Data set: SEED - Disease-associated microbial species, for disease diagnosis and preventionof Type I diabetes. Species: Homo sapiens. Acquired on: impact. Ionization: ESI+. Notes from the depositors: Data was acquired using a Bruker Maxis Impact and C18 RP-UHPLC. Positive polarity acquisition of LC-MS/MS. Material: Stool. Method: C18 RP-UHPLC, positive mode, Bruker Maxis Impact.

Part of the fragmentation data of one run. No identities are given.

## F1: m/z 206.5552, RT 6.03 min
77.038 137
95.049 261
105.033 999
106.036 34
116.999 122
150.124 40
160.990 282
165.991 39
179.000 408
184.002 37
197.010 886
198.015 34
202.014 37

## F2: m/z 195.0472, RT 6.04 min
56.959 57
77.037 173
95.047 268
105.033 999
106.045 61
116.999 100
135.042 163
147.982 68
160.991 204
179.000 477
180.005 90
184.002 101

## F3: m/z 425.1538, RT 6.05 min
95.085 21
105.033 85
107.085 24
114.091 22
133.099 25
135.115 21
137.131 20
145.100 37
147.115 33
149.059 127
149.095 106
151.113 20
172.941 43
180.100 28
189.126 20
190.128 20
191.104 20
197.008 23
215.022 40
285.061 27
303.116 25
341.128 37
359.136 21
422.357 21
423.217 31
423.264 67
423.316 25
425.153 999

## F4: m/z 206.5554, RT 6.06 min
56.964 34
67.054 31
77.038 84
84.958 92
95.048 198
105.033 999
106.036 51
117.002 39
160.990 296
174.983 92
179.000 500
180.003 53
197.011 845

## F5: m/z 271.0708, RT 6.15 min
77.039 125
81.071 52
83.082 52
91.054 52
95.049 185
95.084 58
99.042 135
100.988 100
105.032 999
105.071 80
118.999 62
119.087 76
121.099 74
133.101 81
135.115 63
145.016 175
149.058 357
150.062 86
160.990 248
163.026 363
179.002 316
180.004 60
181.037 220
197.010 793
215.019 852
245.034 80
263.042 82
267.052 121

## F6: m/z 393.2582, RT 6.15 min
105.067 48
107.085 37
109.102 50
125.098 34
133.064 50
135.080 39
147.115 46
149.058 50
161.095 34
227.052 37
228.129 48
229.073 33
231.087 55
243.088 43
245.066 95
247.083 73
261.101 83
263.082 77
278.207 35
309.167 111
327.185 55
355.211 219
356.210 40
373.224 315
374.230 35
391.241 228
391.339 36
393.257 999

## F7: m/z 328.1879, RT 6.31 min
91.053 94
103.053 186
105.032 229
106.035 36
109.062 62
119.048 681
120.051 89
131.046 882
132.051 79
133.099 35
136.931 40
149.010 32
149.058 865
150.060 70
152.105 52
161.058 174
163.039 33
163.073 999
164.079 143
167.128 37
172.950 42
190.961 54
197.010 32
227.054 34
245.068 51
311.191 88
326.286 31
328.189 51

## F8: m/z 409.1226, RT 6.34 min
105.042 46
107.083 42
109.100 66
119.082 41
133.099 57
134.097 63
137.095 40
149.131 47
153.126 40
159.115 44
163.109 51
175.110 46
197.008 41
323.178 51
337.200 52
389.326 44
393.278 47
405.157 235
407.144 155
407.241 97
407.323 73
409.121 999

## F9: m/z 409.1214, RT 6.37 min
91.057 47
107.082 41
109.099 49
121.101 58
123.079 53
149.058 50
149.093 76
159.115 44
163.074 40
179.000 38
185.047 48
189.125 45
209.067 38
215.019 51
227.054 45
245.068 66
263.076 43
301.097 39
371.205 56
387.147 66
405.153 123
406.257 41
406.290 51
407.144 51
407.201 56
407.240 75
407.322 64
409.122 999

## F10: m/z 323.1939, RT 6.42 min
109.003 107
136.998 999
138.000 31
155.008 126
211.070 44
215.021 35
305.292 58

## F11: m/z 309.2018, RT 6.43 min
81.068 30
105.032 90
107.084 32
121.098 32
123.042 41
147.116 34
149.058 41
151.109 52
163.074 55
165.088 999
166.092 109
179.002 30
179.103 119
191.104 42
193.119 144
205.154 52
263.195 48
291.189 38
307.150 38
307.187 47

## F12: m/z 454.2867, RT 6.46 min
81.069 61
95.084 59
98.983 284
123.115 45
133.100 37
135.080 101
135.115 41
155.009 999
156.012 37
165.090 70
173.019 74
175.108 112
189.122 39
189.161 38
229.044 40
239.233 42
282.275 116
313.270 674
314.274 129
351.180 43
369.190 71
405.157 68
451.226 80
451.295 59
452.272 62
452.348 47
452.383 58
454.285 45

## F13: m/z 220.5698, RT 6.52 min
56.965 47
77.038 103
95.048 114
105.032 750
106.036 69
116.998 31
150.983 53
160.989 286
161.991 33
165.993 38
176.978 42
178.999 488
180.003 44
197.009 739
201.000 33
215.020 999
216.022 46
217.073 55

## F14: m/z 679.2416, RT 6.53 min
335.184 46
337.100 999
338.104 215
353.195 34
365.132 628
366.134 128

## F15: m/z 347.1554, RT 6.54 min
95.049 42
105.032 999
106.035 343
107.038 90
122.095 56
149.057 129
155.066 42
160.988 58
163.073 521
164.076 398
165.080 123
178.998 44
197.009 148
215.018 313
233.082 35
235.031 132
247.079 34
291.093 112
327.179 51
345.193 44
347.157 61

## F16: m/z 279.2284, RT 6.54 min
56.965 70
67.054 98
79.054 69
81.067 139
91.052 61
93.067 54
95.084 367
105.031 338
107.082 83
116.999 76
119.084 76
121.097 70
135.115 87
147.117 51
149.021 48
149.133 79
160.988 244
165.089 72
178.998 434
197.009 753
198.014 55
199.039 71
201.034 103
215.020 999
216.025 55
221.059 51
233.030 62
247.083 59

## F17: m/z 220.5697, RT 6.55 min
77.037 91
95.047 132
105.032 872
106.037 39
116.999 67
150.982 40
160.989 221
178.999 369
197.009 615
198.013 56
199.042 32
215.020 999
216.024 48

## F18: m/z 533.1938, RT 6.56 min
105.032 894
106.034 64
133.084 35
163.073 825
164.075 62
179.000 42
197.010 84
215.019 128
313.090 45
341.061 34
359.076 61
362.124 897
363.126 126
399.105 99
503.131 999
504.135 352
505.133 63
521.139 98
522.144 67
530.347 65
531.356 446

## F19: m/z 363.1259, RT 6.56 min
95.047 40
105.031 999
106.035 135
160.989 47
163.073 472
164.076 130
179.000 91
197.009 156
215.019 232

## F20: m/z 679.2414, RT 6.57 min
335.185 33
337.100 999
338.103 210
365.131 635
366.134 151
676.394 48
676.896 34

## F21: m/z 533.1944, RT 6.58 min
105.032 875
106.035 72
163.073 743
164.075 116
179.000 43
197.009 77
215.020 108
301.106 33
341.063 32
359.074 50
362.123 860
363.126 113
399.105 90
503.131 999
504.134 325
505.137 70
521.141 106
522.145 43
531.356 200

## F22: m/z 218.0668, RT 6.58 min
77.038 146
95.047 166
105.033 777
116.999 55
147.980 54
150.984 102
160.988 92
178.998 380
180.006 39
197.009 733
203.060 51
215.019 999

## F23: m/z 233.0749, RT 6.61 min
77.037 94
95.048 125
105.032 621
106.037 48
117.000 33
160.989 201
178.999 354
197.009 684
198.012 48
215.020 999
216.023 76

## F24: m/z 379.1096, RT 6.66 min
105.032 748
106.033 76
107.084 32
135.080 36
149.127 36
163.073 999
164.074 102
179.000 49
215.019 64
245.068 40
263.077 64
317.294 38
319.191 76
320.193 42
331.217 38
337.201 420
338.204 130
339.221 33
351.182 37
353.200 42
355.212 117
359.298 145
376.325 33
377.261 103
377.316 145
379.107 35

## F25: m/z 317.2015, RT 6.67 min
95.084 35
105.031 284
149.057 999
150.060 101
215.020 42
225.157 53
265.161 34

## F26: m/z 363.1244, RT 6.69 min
95.047 40
105.031 999
106.035 134
160.988 55
163.072 480
164.076 142
178.998 107
197.009 193
215.019 280
243.096 61

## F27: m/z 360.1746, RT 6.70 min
105.031 999
106.035 66
160.988 31
163.072 941
164.076 74
178.998 66
197.009 111
215.019 153

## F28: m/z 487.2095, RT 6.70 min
105.032 314
163.072 334
180.099 676
181.103 103
197.007 84
215.018 145
224.054 158
229.130 164
242.066 196
273.159 111
289.149 489
290.151 92
301.150 999
302.150 132
313.271 390
326.298 133
340.084 92
345.107 217
349.137 220
358.089 104
363.116 231
367.147 389
399.106 118
401.162 209
419.172 525
437.181 165
485.300 99
485.353 127

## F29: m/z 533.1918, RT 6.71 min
105.031 925
106.034 74
163.072 999
164.075 116
178.998 52
197.008 91
209.061 36
215.018 128
240.086 36
295.080 31
301.104 299
313.090 37
341.063 42
359.074 39
362.122 821
363.125 102
381.094 140
382.098 36
399.104 467
400.108 109
503.129 890
504.132 280
505.134 61
521.139 275
522.143 90

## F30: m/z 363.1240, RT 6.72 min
95.047 40
105.031 999
106.034 146
160.988 55
163.072 462
164.076 135
178.998 115
197.008 197
215.019 275
243.095 58

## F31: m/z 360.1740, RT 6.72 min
105.031 999
106.035 69
160.988 33
163.072 920
164.075 77
178.998 65
197.008 115
215.018 156

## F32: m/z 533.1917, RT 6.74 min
105.031 910
106.034 77
163.072 999
164.076 117
178.998 52
197.008 88
209.061 36
215.018 130
240.087 43
249.091 35
295.080 35
301.104 331
313.090 34
319.043 54
359.074 31
362.121 839
363.124 102
381.094 159
382.098 41
399.104 542
400.108 122
503.129 962
504.133 306
505.135 58
521.139 283
522.142 93

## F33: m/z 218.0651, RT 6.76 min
56.965 40
77.037 191
95.047 186
105.032 928
106.036 47
116.997 69
150.980 108
160.987 240
168.992 71
178.997 333
180.000 33
197.008 724
198.013 45
209.023 32
212.982 38
215.019 999
216.021 42

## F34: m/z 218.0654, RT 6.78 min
77.037 124
95.048 160
105.031 999
106.032 59
116.998 61
147.979 36
150.980 161
160.986 253
168.993 58
178.998 475
180.003 36
184.000 37
197.008 795
198.011 105
211.020 36
215.018 956
216.023 52

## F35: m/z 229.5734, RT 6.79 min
77.037 59
95.047 112
105.032 729
116.998 35
160.988 134
163.073 32
178.998 347
197.009 656
198.011 36
215.019 999
216.021 45

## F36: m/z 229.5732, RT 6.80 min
56.966 31
77.037 85
95.047 137
105.032 857
106.036 43
112.989 34
160.988 201
163.072 43
178.998 365
197.009 735
198.012 51
215.019 999
216.023 52

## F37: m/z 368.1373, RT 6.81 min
105.031 82
163.073 38
243.095 55
244.099 64
365.130 269
366.133 999

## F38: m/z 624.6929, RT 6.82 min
133.083 31
477.981 43
539.996 107
558.006 34
622.018 999
622.684 88
623.020 239
624.690 263

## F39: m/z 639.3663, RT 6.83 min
89.058 60
121.063 21
133.084 96
144.074 47
147.077 17
166.087 39
177.109 60
188.099 19
210.116 17
221.134 17
247.202 49
291.227 31
337.200 94
338.202 58
343.218 27
355.210 36
356.214 29
363.170 26
365.129 37
366.133 24
407.196 41
451.221 56
495.249 36
539.278 19
636.364 17
637.359 219
637.693 191
639.366 999

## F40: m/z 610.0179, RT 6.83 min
89.058 42
121.062 29
133.083 83
144.074 47
147.078 17
166.087 33
177.109 43
188.100 17
221.133 16
247.201 51
267.152 35
291.226 24
365.129 24
407.197 56
451.222 62
452.224 18
495.249 42
606.415 25
607.417 20
608.009 286
608.343 256
610.014 999

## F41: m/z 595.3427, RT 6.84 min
89.058 50
121.062 22
133.083 84
144.074 43
147.077 17
166.087 28
177.110 44
180.099 77
188.100 20
221.134 16
247.202 49
291.226 22
301.149 207
302.153 47
363.171 22
407.196 55
451.222 55
495.248 38
539.270 19
593.334 267
593.668 246
595.340 999

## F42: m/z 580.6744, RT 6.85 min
89.059 73
121.064 34
133.085 101
144.076 45
147.080 18
166.090 27
177.112 53
221.138 17
247.206 60
291.231 30
363.178 24
407.203 55
451.230 59
452.235 17
495.257 46
569.311 19
578.365 37
578.668 369
578.866 23
579.002 301
580.673 999

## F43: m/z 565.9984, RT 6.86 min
89.059 72
121.064 43
133.086 94
144.077 49
165.090 21
166.090 42
177.112 69
247.205 60
251.079 18
291.231 29
363.176 28
407.203 72
408.205 19
451.228 81
495.256 41
539.279 20
563.398 19
563.992 412
564.326 370
565.998 999

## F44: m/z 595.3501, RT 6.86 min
89.059 46
121.064 27
133.085 72
144.077 40
147.080 18
166.089 29
177.112 46
180.102 27
188.103 18
247.205 41
291.231 23
301.154 75
302.156 18
363.178 21
407.203 47
451.230 47
452.231 15
495.256 34
593.343 261
593.677 239
595.350 999

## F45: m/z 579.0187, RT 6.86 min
89.059 640
121.065 331
133.085 999
144.076 449
166.089 363
177.112 606
247.206 535
291.231 369
363.177 204
407.203 553
451.229 689
495.255 405
539.281 180

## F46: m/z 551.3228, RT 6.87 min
85.101 22
89.059 87
121.064 42
133.085 130
144.076 40
147.079 26
165.090 24
166.090 28
177.111 72
247.205 71
251.079 29
277.095 22
291.230 28
363.176 27
407.204 68
451.228 82
452.232 23
495.257 56
549.316 608
549.651 479
551.322 999

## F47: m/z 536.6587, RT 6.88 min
89.061 104
121.066 76
133.088 151
144.079 59
147.082 29
177.115 74
247.210 96
251.084 43
277.100 39
291.238 31
337.212 34
363.184 38
407.211 86
451.239 117
495.264 60
525.299 29
534.350 85
534.651 824
534.852 48
534.986 696
536.658 999

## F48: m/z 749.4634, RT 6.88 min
89.061 25
121.067 8
133.088 51
144.079 28
147.083 8
165.093 9
166.093 23
177.115 27
188.107 16
210.121 9
221.143 10
232.136 7
247.210 37
248.213 6
291.237 27
292.240 6
311.208 6
359.301 8
363.184 8
407.212 18
451.239 20
452.243 5
495.266 13
539.292 5
746.455 41
746.961 38
747.470 24
749.464 999

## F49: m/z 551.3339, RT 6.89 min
89.061 76
121.067 54
133.088 115
144.080 36
147.082 27
166.093 26
177.116 69
221.142 21
247.209 59
251.083 23
277.100 25
291.237 27
363.187 27
407.212 73
451.237 82
495.264 52
549.327 571
549.661 482
551.333 999

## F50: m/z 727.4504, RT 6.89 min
89.061 25
121.067 10
133.088 48
144.079 24
147.083 8
165.093 9
166.093 21
177.115 24
188.107 13
210.122 7
221.142 9
232.137 6
247.210 36
248.213 8
291.237 27
292.240 5
363.185 6
407.211 18
451.238 21
452.242 6
495.266 13
539.291 6
724.442 44
724.944 43
725.452 21
727.450 999

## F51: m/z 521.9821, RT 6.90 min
89.061 97
121.066 80
133.088 114
177.115 72
207.058 42
233.074 32
247.211 68
251.084 66
275.160 32
277.099 50
291.235 31
363.188 38
407.211 77
451.236 76
495.268 59
518.387 32
519.336 36
519.386 101
519.976 999
520.311 783
521.981 837
